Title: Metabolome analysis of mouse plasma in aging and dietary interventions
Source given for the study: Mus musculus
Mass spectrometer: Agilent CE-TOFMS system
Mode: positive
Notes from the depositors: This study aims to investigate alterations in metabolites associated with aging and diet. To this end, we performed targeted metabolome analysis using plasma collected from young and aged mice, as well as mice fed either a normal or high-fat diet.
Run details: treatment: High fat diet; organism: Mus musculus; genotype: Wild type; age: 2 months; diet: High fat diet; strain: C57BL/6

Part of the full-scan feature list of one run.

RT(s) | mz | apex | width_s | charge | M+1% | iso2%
196 | 164.984 | 2.6e3 | 11 | - | - | -
196 | 101.012 | 2.6e3 | 15 | - | - | -
197 | 162.995 | 3.6e3 | 41 | - | - | -
198 | 125.039 | 2.8e3 | 130 | - | - | -
198 | 87.080 | 2.5e3 | 9 | - | - | -
198 | 183.211 | 2.3e3 | 41 | - | - | -
199 | 355.280 | 6.1e3 | 185 | - | - | -
199 | 311.260 | 4.3e3 | 5 | - | - | -
199 | 68.022 | 4.1e3 | 13 | - | - | -
199 | 385.297 | 2.5e3 | 15 | - | - | -
200 | 65.808 | 1.2e4 | 7 | - | - | -
200 | 67.167 | 3.2e3 | 6 | - | - | -
200 | 165.021 | 2.5e3 | 10 | - | - | -
201 | 68.998 | 5.2e3 | 21 | - | - | -
201 | 164.991 | 2.8e3 | 10 | - | - | -
203 | 487.365 | 3.1e3 | 7 | - | - | -
204 | 297.245 | 2.4e3 | 7 | - | - | -
205 | 101.013 | 2.4e3 | 9 | - | - | -
206 | 67.323 | 2.6e3 | 7 | - | - | -
206 | 66.206 | 9.7e3 | 7 | - | - | -
208 | 55.037 | 1.0e4 | 30 | - | - | -
208 | 68.019 | 3.5e3 | 7 | - | - | -
208 | 66.983 | 3.1e3 | 5 | - | - | -
208 | 66.493 | 5.1e3 | 6 | - | - | -
209 | 93.088 | 4.7e3 | 10 | - | - | -
209 | 116.997 | 4.3e3 | 6 | - | - | -
209 | 162.990 | 3.2e3 | 8 | - | - | -
210 | 182.032 | 3.2e3 | 32 | - | - | -
211 | 355.287 | 5.4e3 | 8 | - | - | -
211 | 487.358 | 2.9e3 | 4 | - | - | -
211 | 67.247 | 2.8e3 | 7 | - | - | -
211 | 164.984 | 2.8e3 | 11 | - | - | -
212 | 413.330 | 3.2e3 | 5 | - | - | -
212 | 251.073 | 2.9e3 | 56 | - | - | -
212 | 165.014 | 2.8e3 | 11 | - | - | -
214 | 66.870 | 3.4e3 | 7 | - | - | -
216 | 101.009 | 2.5e3 | 19 | - | - | -
216 | 67.166 | 3.5e3 | 7 | - | - | -
216 | 251.079 | 2.5e3 | 5 | - | - | -
218 | 487.365 | 2.8e3 | 7 | - | - | -
218 | 311.260 | 4.6e3 | 21 | - | - | -
218 | 116.996 | 4.5e3 | 5 | - | - | -
218 | 64.980 | 2.8e3 | 9 | - | - | -
219 | 107.069 | 3.5e3 | 7 | - | - | -
220 | 385.290 | 2.4e3 | 23 | - | - | -
222 | 162.995 | 3.3e3 | 23 | - | - | -
222 | 66.690 | 4.3e3 | 6 | - | - | -
223 | 67.266 | 2.9e3 | 17 | - | - | -
224 | 66.160 | 1.3e4 | 5 | - | - | -
224 | 251.073 | 2.7e3 | 41 | - | - | -
225 | 101.009 | 2.4e3 | 3 | - | - | -
226 | 65.939 | 9.5e3 | 7 | - | - | -
226 | 66.512 | 5.0e3 | 7 | - | - | -
226 | 487.357 | 2.7e3 | 11 | - | - | -
228 | 66.277 | 7.2e3 | 4 | - | - | -
228 | 66.474 | 5.2e3 | 4 | - | - | -
229 | 68.020 | 4.0e3 | 23 | - | - | -
230 | 66.168 | 1.3e4 | 5 | - | - | -
230 | 66.352 | 6.3e3 | 5 | - | - | -
230 | 297.245 | 2.4e3 | 21 | - | - | -
230 | 385.297 | 2.4e3 | 10 | - | - | -
231 | 69.000 | 5.3e3 | 15 | - | - | -
231 | 135.024 | 3.1e3 | 4 | - | - | -
232 | 55.037 | 9.6e3 | 6 | - | - | -
232 | 66.413 | 5.8e3 | 5 | - | - | -
233 | 66.160 | 1.2e4 | 4 | - | - | -
233 | 107.072 | 3.8e3 | 72 | - | - | -
234 | 487.365 | 3.1e3 | 9 | - | - | -
234 | 67.266 | 2.8e3 | 7 | - | - | -
234 | 67.427 | 2.4e3 | 9 | - | - | -
234 | 64.016 | 2.5e3 | 7 | - | - | -
235 | 487.358 | 3.0e3 | 9 | - | - | -
236 | 182.038 | 2.8e3 | 10 | - | - | -
236 | 297.238 | 2.5e3 | 5 | - | - | -
236 | 201.111 | 2.3e3 | 5 | - | - | -
238 | 164.992 | 3.2e3 | 8 | - | - | -
238 | 51.105 | 2.4e3 | 12 | - | - | -
238 | 125.043 | 2.6e3 | 10 | - | - | -
240 | 55.037 | 1.0e4 | 23 | - | - | -
242 | 66.324 | 6.6e3 | 5 | - | - | -
242 | 93.053 | 5.5e3 | 57 | - | - | -
242 | 116.996 | 4.7e3 | 27 | - | - | -
242 | 162.995 | 3.5e3 | 9 | - | - | -
242 | 385.290 | 2.6e3 | 19 | - | - | -
243 | 68.997 | 5.3e3 | 15 | - | - | -
244 | 66.024 | 8.7e3 | 19 | - | - | -
244 | 66.596 | 4.7e3 | 11 | - | - | -
244 | 311.254 | 4.5e3 | 21 | - | - | -
244 | 165.014 | 2.8e3 | 9 | - | - | -
244 | 164.984 | 2.5e3 | 9 | - | - | -
245 | 107.068 | 3.8e3 | 9 | - | - | -
246 | 66.860 | 3.5e3 | 5 | - | - | -
246 | 64.980 | 2.5e3 | 5 | - | - | -
246 | 125.039 | 3.1e3 | 77 | - | - | -
247 | 65.996 | 8.5e3 | 8 | - | - | -
247 | 66.662 | 4.2e3 | 5 | - | - | -
248 | 66.160 | 1.3e4 | 6 | - | - | -
248 | 162.990 | 3.7e3 | 6 | - | - | -
250 | 165.007 | 2.9e3 | 8 | - | - | -
250 | 66.343 | 6.5e3 | 3 | - | - | -
